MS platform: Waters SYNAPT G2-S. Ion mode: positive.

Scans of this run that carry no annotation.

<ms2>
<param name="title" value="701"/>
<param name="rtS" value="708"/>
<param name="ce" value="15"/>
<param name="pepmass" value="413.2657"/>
<mass>123.9388 142.9402 297.9004 357.1505 373.2069 413.2603</mass>
<abundance>710 683 500 500 658 999</abundance>
</ms2>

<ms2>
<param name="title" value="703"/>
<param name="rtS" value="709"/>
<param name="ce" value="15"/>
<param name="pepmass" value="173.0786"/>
<mass>102.0562 105.0489 109.8753 120.0620 121.0267 128.0453 128.9993 133.0865 133.1176 135.0892 136.0393 139.9064 141.8657 144.0796 148.0171 148.0882 157.1314 160.0876 162.0590 163.1615 170.1788</mass>
<abundance>472 254 401 559 271 271 337 576 406 356 254 339 350 999 322 525 237 305 372 322 525</abundance>
</ms2>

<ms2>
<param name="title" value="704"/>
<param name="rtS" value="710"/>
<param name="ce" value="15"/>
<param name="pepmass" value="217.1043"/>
<mass>110.9938 133.0823 135.8842 136.1078 139.0116 149.0786 150.0225 151.0341 152.1101 174.0739 174.1095 178.8397 217.1012</mass>
<abundance>354 677 320 400 579 360 300 480 400 380 380 999 679</abundance>
</ms2>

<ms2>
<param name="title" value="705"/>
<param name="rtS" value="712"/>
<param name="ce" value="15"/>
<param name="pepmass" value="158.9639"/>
<mass>134.0725 144.0791 146.0969 147.0774 157.0896</mass>
<abundance>577 999 486 759 486</abundance>
</ms2>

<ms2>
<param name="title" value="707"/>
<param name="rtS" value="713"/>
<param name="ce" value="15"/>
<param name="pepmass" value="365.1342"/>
<mass>114.0376 124.0497 157.0224 162.8438 186.8271 189.2078 201.8279 210.0180 210.8590 234.0475 241.0676 261.9344 270.7476 274.3158 277.1725 282.7639 300.7488 309.1053 314.8651 315.6607 331.1491 339.6587 346.2907 353.0641 354.2974 356.9882 358.1059 365.1335</mass>
<abundance>353 529 670 400 376 376 505 529 999 435 329 529 940 306 282 270 411 376 670 458 282 400 388 306 388 376 447 552</abundance>
</ms2>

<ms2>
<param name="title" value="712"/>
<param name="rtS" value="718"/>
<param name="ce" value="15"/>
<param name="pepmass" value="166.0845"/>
<mass>107.0619 120.0259 128.0594 143.0730 150.0240 151.0583</mass>
<abundance>999 617 676 558 588 852</abundance>
</ms2>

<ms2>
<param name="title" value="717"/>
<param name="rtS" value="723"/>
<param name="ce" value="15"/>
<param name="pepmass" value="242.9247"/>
<mass>124.0870 145.0628 158.0712 170.0963 227.1285</mass>
<abundance>999 500 322 423 269</abundance>
</ms2>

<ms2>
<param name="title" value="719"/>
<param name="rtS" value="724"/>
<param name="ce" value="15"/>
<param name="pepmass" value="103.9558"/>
<mass>103.0588</mass>
<abundance>999</abundance>
</ms2>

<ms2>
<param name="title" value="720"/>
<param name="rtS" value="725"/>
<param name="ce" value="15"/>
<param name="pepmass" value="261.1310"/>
<mass>133.1008 138.9626 144.0786 145.0328 155.0809 162.1279 163.0866 188.0450 203.1202 206.1732 218.8701 232.1697 261.1319</mass>
<abundance>570 486 401 338 550 486 442 418 358 296 550 803 999</abundance>
</ms2>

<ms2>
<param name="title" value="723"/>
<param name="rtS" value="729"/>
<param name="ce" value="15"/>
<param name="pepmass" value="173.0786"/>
<mass>100.9882 102.8582 102.9163 104.0494 108.0616 108.0704 117.0580 120.1230 121.8998 122.1040 132.0677 134.0676 136.8680 144.0782 145.0870 148.8589 150.1439 156.0824 157.8546 159.8760 159.9428 160.0844 162.8871 164.8817 167.9382 173.0778</mass>
<abundance>490 313 607 294 627 450 411 685 588 450 529 470 999 470 803 685 331 366 294 705 842 372 274 333 274 646</abundance>
</ms2>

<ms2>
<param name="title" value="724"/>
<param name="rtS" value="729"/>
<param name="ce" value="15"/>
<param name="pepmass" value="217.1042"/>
<mass>104.0497 110.0837 116.0633 146.1695 149.8843 159.1502 162.0899 164.8723 174.1174 177.1214 178.0799 201.0738 208.8124 217.1006</mass>
<abundance>333 523 547 832 398 523 999 690 380 500 476 404 595 428</abundance>
</ms2>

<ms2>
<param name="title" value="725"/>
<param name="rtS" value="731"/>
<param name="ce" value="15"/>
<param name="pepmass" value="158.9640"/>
<mass>104.0564 134.0805 136.0230 136.0867 136.1098 143.0721 157.0863</mass>
<abundance>588 617 852 470 823 999 970</abundance>
</ms2>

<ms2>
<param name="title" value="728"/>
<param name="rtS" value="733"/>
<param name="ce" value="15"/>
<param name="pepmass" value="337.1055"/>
<mass>167.0260 203.0641 224.1395 255.0546 257.2402 273.0983 274.8940 286.2034 315.9990 317.1281 321.1775</mass>
<abundance>999 458 484 864 405 675 459 513 729 486 567</abundance>
</ms2>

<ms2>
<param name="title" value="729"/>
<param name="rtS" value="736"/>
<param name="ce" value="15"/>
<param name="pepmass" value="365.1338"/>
<mass>135.0038 168.9836 180.0430 193.0590 240.1307 241.0423 365.1363</mass>
<abundance>333 422 866 599 533 533 999</abundance>
</ms2>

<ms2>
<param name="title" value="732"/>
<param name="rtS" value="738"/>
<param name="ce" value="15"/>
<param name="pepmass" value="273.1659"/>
<mass>159.1018 191.9038 191.9281 195.2148 214.1234 218.0916 231.8211 233.1161 244.1830 244.8597 273.1666</mass>
<abundance>75 166 145 124 86 86 145 75 97 97 999</abundance>
</ms2>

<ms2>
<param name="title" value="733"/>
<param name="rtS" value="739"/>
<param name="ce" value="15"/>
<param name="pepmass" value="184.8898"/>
<mass>118.1181 131.0628 157.0875 169.0897</mass>
<abundance>736 841 946 999</abundance>
</ms2>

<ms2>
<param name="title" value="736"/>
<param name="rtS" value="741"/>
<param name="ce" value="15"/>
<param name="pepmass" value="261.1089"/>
<mass>132.0755 136.0800 160.0784 162.1126 164.1400 178.9478 201.1377 203.0933 230.0696 233.1546</mass>
<abundance>999 326 434 304 413 500 432 369 348 369</abundance>
</ms2>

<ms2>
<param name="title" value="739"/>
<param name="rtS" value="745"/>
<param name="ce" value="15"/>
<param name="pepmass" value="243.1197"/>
<mass>107.0608 124.0876 145.0749 148.0884 160.1527 172.1100 173.0732 184.1098 186.0914 186.1137 203.1295 203.1638 204.1400 212.1422 226.0787 226.1534 226.1597 229.1239</mass>
<abundance>427 999 224 267 235 363 245 278 427 203 245 211 331 235 160 109 254 256</abundance>
</ms2>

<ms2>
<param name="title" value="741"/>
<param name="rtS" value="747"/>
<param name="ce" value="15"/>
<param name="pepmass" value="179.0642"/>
<mass>108.0057 120.0725 120.0812 122.0929 127.1226 135.0943 136.0128 136.0180 150.1108 166.0365 166.9825 179.0671</mass>
<abundance>634 366 536 487 366 609 389 501 366 463 999 463</abundance>
</ms2>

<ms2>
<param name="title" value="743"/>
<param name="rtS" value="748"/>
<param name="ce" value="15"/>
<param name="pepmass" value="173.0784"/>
<mass>100.9347 100.9828 110.9466 115.8729 119.0751 125.9637 128.0633 130.1711 132.0788 134.0282 134.1307 137.0983 144.0830 146.0798 147.0901 153.1042 153.9546 154.8479 157.0780 158.0970 160.0310 160.0951 161.0195 161.1914 163.8635 164.1578 169.8497 170.9095</mass>
<abundance>377 533 311 444 488 422 466 460 355 311 355 466 311 577 333 666 843 422 999 377 372 355 488 710 577 777 311 999</abundance>
</ms2>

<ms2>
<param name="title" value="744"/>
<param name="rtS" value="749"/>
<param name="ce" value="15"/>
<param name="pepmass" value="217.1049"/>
<mass>104.0495 107.0595 118.0362 118.0660 123.0742 153.0358 157.0810 160.1137 163.1351 176.1261 190.1157 190.7906 202.0786 202.1220 202.2179 217.1080</mass>
<abundance>425 375 724 674 350 824 924 524 425 523 624 475 375 375 999 553</abundance>
</ms2>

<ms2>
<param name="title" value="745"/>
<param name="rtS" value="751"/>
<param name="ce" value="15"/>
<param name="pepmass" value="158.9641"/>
<mass>115.0544 116.0537 132.0701 135.0921 140.0488 146.0744 147.0772</mass>
<abundance>777 610 999 703 555 693 814</abundance>
</ms2>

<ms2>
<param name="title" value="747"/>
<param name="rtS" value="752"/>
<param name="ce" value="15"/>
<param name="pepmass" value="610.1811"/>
<mass>126.0512 129.9925 147.0654 161.0121 206.2641 221.0810 221.0873 222.0242 236.9467 250.9703 251.7195 266.9988 267.9992 281.0497 282.0497 319.9941 326.9647 332.7731 349.1755 355.0698 356.0688 357.0654 371.2233 380.2444 400.9838 401.9839 415.0360 449.7546</mass>
<abundance>86 83 427 64 92 283 156 71 81 115 81 792 172 544 172 69 129 64 93 999 653 157 92 66 503 77 75 89</abundance>
</ms2>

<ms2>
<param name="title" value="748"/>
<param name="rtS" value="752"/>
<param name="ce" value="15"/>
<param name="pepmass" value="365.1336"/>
<mass>161.0153 169.0610 176.0247 196.7970 261.8553 321.8603 324.3163 326.9685</mass>
<abundance>206 279 247 278 220 455 206 999</abundance>
</ms2>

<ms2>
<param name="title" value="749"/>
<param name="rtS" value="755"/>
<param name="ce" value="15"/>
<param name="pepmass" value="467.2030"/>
<mass>107.9678 140.0664 187.0245 198.9707 311.0799 355.0778 467.2006</mass>
<abundance>185 261 168 252 143 833 999</abundance>
</ms2>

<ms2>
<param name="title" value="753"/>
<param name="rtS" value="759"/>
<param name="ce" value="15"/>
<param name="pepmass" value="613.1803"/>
<mass>149.0421 208.0399 222.0831 222.0894 223.0811 226.9537 232.8944 233.9294 249.9883 266.9985 269.0011 282.0492 283.0503 312.2991 343.0123 343.0204 343.1394 353.1807 356.0735 357.0705 357.8029 358.0666 359.6850 371.1038 416.9766 485.9715 491.0426 592.8510</mass>
<abundance>238 749 372 748 602 262 226 285 333 297 476 262 440 309 369 261 535 333 642 999 297 238 250 404 321 262 250 285</abundance>
</ms2>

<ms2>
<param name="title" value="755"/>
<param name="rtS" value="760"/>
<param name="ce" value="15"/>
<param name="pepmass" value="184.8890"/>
<mass>110.0766 115.0112 118.0613 121.1492 123.0160 124.1068 128.0504 157.0863 159.8121 166.2005 174.9272 179.2009 180.1669</mass>
<abundance>523 364 446 478 410 999 500 451 569 387 591 319 728</abundance>
</ms2>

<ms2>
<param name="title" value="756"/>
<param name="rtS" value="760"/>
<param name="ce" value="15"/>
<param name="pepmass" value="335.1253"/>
<mass>172.9543 183.7877 195.1373 213.1135 245.0770 253.8557 256.8871 258.7155 270.7993 280.0359 288.0517 294.7524 296.1460 306.8358 320.3589</mass>
<abundance>470 823 411 470 823 617 441 441 441 940 588 970 999 500 793</abundance>
</ms2>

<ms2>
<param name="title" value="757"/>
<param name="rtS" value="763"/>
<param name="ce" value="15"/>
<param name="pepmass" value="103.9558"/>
<mass>104.1061</mass>
<abundance>999</abundance>
</ms2>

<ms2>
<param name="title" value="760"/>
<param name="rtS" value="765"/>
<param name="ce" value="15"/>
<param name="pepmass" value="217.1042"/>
<mass>105.0445 115.0552 125.0709 133.8685 141.0699 159.0912 174.1327 177.0483 177.1428 179.0931 191.0919 217.1067</mass>
<abundance>368 946 421 263 403 333 333 245 525 263 280 999</abundance>
</ms2>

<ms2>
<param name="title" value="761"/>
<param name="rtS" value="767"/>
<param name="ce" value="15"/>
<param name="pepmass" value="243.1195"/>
<mass>124.0835 147.1072 162.0639 172.1146 173.1185 174.0929 185.1074 185.1244 200.0912 200.1093 200.1342 202.1184 211.1138 211.1310 226.1580 228.0957 243.1179</mass>
<abundance>708 520 520 874 562 395 437 999 583 416 812 562 375 333 416 458 805</abundance>
</ms2>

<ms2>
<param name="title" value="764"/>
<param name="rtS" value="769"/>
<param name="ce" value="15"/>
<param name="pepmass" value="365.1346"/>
<mass>139.0965 167.2185 185.0433 194.0716 236.1309 270.2194 301.3307 305.0190 308.1031 322.3082 326.9623 337.2321 360.8857</mass>
<abundance>450 575 425 400 649 375 774 524 599 524 624 350 999</abundance>
</ms2>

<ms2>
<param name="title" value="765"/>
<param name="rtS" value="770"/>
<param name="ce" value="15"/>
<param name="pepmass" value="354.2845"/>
<mass>116.0960 135.0029 201.0880 233.0596 257.1025 270.9832 302.1745 320.7131 335.0808</mass>
<abundance>513 531 540 378 405 702 513 999 972</abundance>
</ms2>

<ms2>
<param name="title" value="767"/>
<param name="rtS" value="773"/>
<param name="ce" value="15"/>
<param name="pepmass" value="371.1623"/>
<mass>161.1318 184.8892 204.0881 233.1106 241.1411 247.0963 268.9826 275.1818 312.1571 371.1659</mass>
<abundance>125 359 273 117 156 140 133 156 172 999</abundance>
</ms2>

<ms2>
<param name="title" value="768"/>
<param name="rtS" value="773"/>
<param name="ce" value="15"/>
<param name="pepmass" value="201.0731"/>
<mass>131.1564 143.0878 170.0952 173.1095</mass>
<abundance>937 874 937 999</abundance>
</ms2>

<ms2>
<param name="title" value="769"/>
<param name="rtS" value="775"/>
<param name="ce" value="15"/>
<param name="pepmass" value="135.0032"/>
<mass>109.0110 122.0613</mass>
<abundance>999 487</abundance>
</ms2>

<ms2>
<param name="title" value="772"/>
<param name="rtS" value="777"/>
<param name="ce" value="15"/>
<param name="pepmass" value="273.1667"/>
<mass>115.0552 128.9149 130.8534 132.8478 155.9242 157.2040 171.0678 172.8211 173.1268 174.1332 175.1008 176.1014 190.0963 194.8966 201.0490 216.1751 252.1404 255.0508 265.8326 273.1669</mass>
<abundance>217 155 103 82 78 181 88 280 72 109 171 72 197 78 88 145 181 222 119 999</abundance>
</ms2>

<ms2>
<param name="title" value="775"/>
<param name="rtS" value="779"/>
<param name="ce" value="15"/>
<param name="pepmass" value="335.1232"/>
<mass>102.1164 117.9591 139.1618 147.9719 151.0120 152.9237 167.1051 173.0253 179.8620 215.1358 224.0250 229.8897 239.1294 244.8955 263.0758 264.1107 278.1365 279.1624 284.1315 295.1655 297.2556 298.2337 300.0658 308.7213 318.7162 319.1612 320.3647 324.8950</mass>
<abundance>357 409 928 407 606 357 370 624 339 999 339 839 482 392 589 464 464 482 482 839 767 375 500 375 606 500 392 392</abundance>
</ms2>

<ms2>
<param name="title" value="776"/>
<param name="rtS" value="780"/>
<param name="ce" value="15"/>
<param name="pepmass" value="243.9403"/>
<mass>111.9722 124.0840 148.0889 160.1139 170.0634 180.1836 187.0951 191.1885 199.0694 217.9302 226.0843 227.2241</mass>
<abundance>406 460 621 541 379 433 406 487 725 999 514 541</abundance>
</ms2>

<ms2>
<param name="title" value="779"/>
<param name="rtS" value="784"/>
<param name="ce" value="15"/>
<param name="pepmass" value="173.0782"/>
<mass>107.8527 107.8820 116.0622 117.0564 118.0532 130.9153 143.0744 144.0699 144.0801 145.8322 146.0705 146.9071 150.1008 154.1851 154.2014 157.9955 158.0958 163.0838 169.9337 171.0335 173.0800</mass>
<abundance>731 463 512 609 463 996 609 439 414 999 390 950 877 366 511 341 439 439 634 877 536</abundance>
</ms2>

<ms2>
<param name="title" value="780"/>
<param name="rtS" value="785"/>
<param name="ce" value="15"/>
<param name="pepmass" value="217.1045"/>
<mass>107.0647 120.0680 128.0647 131.0653 135.0917 136.0464 146.0984 147.0932 150.1145 161.0083 166.0445 174.1183 176.1101 177.1150 177.1550 177.1597 192.9075 199.9067 203.1517 205.0845</mass>
<abundance>252 411 999 384 262 199 318 305 448 291 238 265 358 291 523 298 278 530 305 199</abundance>
</ms2>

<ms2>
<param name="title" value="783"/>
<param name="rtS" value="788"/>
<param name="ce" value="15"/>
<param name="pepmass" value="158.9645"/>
<mass>102.0270 105.0457 110.0191 112.0519 119.0392 125.0908 127.9374 128.1419 133.9305 136.0715 136.8199 136.8244 137.0573 142.9270 145.0749 145.0872 147.1038 157.0807 157.1373</mass>
<abundance>762 973 421 578 867 394 394 578 604 440 765 313 604 969 999 999 500 517 552</abundance>
</ms2>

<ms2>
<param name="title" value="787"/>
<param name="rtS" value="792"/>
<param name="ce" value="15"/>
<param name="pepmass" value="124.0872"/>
<mass>104.9087 106.8775 108.0503 109.8593 120.0789 120.8470 124.0894</mass>
<abundance>225 209 186 240 217 163 999</abundance>
</ms2>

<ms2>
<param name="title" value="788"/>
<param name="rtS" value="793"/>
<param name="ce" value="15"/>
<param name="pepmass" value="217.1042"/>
<mass>109.0845 118.0661 120.0805 122.0910 122.9030 145.0857 150.0418 176.1177 177.2167 185.0839 187.0994 189.7937 190.1213</mass>
<abundance>999 296 410 410 268 464 446 731 303 339 517 428 268</abundance>
</ms2>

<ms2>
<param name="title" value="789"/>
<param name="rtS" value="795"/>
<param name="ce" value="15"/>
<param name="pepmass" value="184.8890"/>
<mass>118.0414 131.0570 143.0735 157.0866</mass>
<abundance>999 729 729 513</abundance>
</ms2>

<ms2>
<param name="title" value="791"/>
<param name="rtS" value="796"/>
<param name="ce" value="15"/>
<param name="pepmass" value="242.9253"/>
<mass>110.9568 111.0008 119.9017 147.0211 156.8380 157.0737 161.1084 163.0961 163.9938 164.1228 166.8202 178.0136 182.8132 182.9995 187.0724 187.1453 189.1137 190.1201 192.0242 210.1671 211.9363 222.0244 224.0615 230.2918 236.8577 236.8866 239.8940 240.1748</mass>
<abundance>829 957 659 595 850 999 638 595 659 957 617 680 617 634 723 595 659 638 680 680 893 574 617 617 765 829 744 850</abundance>
</ms2>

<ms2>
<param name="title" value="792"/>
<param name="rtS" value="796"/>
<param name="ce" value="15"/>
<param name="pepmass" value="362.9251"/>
<mass>158.9618 172.0883 220.1110 225.8937 229.2829 235.0978 248.0277 259.0278 271.1249 290.2996 292.1530 303.1024 324.9899 358.4302</mass>
<abundance>999 270 203 226 310 446 270 216 270 500 310 391 216 297</abundance>
</ms2>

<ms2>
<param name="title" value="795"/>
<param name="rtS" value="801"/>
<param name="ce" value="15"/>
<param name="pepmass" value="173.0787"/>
<mass>125.9262 130.0416 130.0665 132.0587 139.0399 144.0817 146.0862 147.0796 156.0657 156.0786 157.0393 157.0934 162.0807</mass>
<abundance>186 250 240 266 398 999 226 493 320 625 386 639 253</abundance>
</ms2>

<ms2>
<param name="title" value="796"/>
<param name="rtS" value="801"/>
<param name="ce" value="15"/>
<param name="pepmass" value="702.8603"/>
<mass>155.0097 158.9642 207.0445 226.9524 236.9041 238.9134 267.9853 298.8525 311.9284 336.7968 346.1355 350.7912 352.2575 362.9229 369.0471 370.9526 374.8141 431.2051 443.2121 484.1513 514.9942 520.6824 555.2689 577.0047 594.6938 605.4193 632.6645 641.9225</mass>
<abundance>116 496 65 999 105 102 109 65 68 75 109 71 95 122 71 71 68 88 68 88 92 68 92 82 75 92 156 119</abundance>
</ms2>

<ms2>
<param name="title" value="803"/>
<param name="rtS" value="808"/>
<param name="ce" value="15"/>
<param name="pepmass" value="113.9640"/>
<mass>103.0406 106.8653 107.8444 110.9295</mass>
<abundance>633 999 566 899</abundance>
</ms2>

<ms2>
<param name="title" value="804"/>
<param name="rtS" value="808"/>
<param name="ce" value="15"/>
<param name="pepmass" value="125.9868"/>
<mass>103.0545</mass>
<abundance>999</abundance>
</ms2>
